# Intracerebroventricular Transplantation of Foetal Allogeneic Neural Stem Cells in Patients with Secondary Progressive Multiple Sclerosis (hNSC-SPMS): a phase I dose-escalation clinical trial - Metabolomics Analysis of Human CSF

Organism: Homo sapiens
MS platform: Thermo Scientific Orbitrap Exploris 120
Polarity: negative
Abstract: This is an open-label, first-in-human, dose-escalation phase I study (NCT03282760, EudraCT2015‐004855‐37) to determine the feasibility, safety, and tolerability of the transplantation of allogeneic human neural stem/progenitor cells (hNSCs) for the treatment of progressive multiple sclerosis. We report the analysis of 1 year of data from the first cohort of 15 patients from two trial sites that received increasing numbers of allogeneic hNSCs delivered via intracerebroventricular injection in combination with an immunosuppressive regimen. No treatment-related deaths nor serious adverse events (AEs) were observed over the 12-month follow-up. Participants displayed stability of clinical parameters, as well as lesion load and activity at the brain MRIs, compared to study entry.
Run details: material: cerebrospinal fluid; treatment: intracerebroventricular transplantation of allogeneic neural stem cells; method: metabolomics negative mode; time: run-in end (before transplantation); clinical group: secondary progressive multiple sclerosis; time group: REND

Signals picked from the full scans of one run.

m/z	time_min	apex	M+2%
567.006	0.68	5.5e5	-
649.009	0.68	5.0e5	-
879.044	0.68	4.6e5	-
235.020	0.68	4.5e5	-
200.054	0.68	4.4e5	-
484.978	0.68	4.4e5	-
73.030	0.68	4.3e5	-
344.979	0.68	4.2e5	-
388.984	0.68	4.0e5	-
186.038	0.68	3.9e5	-
83.014	0.68	3.9e5	-
389.068	0.68	3.9e5	-
796.957	0.68	3.4e5	-
552.990	0.68	3.2e5	-
377.055	0.68	3.1e5	-
404.971	0.68	2.3e5	-
700.939	0.68	2.3e5	-
212.065	0.69	1.0e6	-
88.040	0.69	9.5e5	-
325.125	0.69	8.7e5	-
821.003	0.69	7.4e5	-
903.006	0.69	4.0e5	-
104.035	0.69	3.9e5	-
118.051	0.69	3.9e5	-
480.991	0.69	3.7e5	-
710.969	0.69	2.8e5	-
170.043	0.69	2.7e5	-
221.067	0.69	2.4e5	-
247.044	0.69	1.8e5	-
243.049	0.69	1.8e5	-
642.981	0.69	1.0e6	-
724.984	0.69	7.1e5	-
154.062	0.69	6.9e5	-
577.010	0.69	5.2e5	-
83.025	0.69	3.6e5	-
74.025	0.69	2.7e5	-
888.990	0.69	2.2e5	-
792.971	0.69	1.9e5	-
717.018	0.69	1.4e5	-
201.035	0.70	6.1e5	-
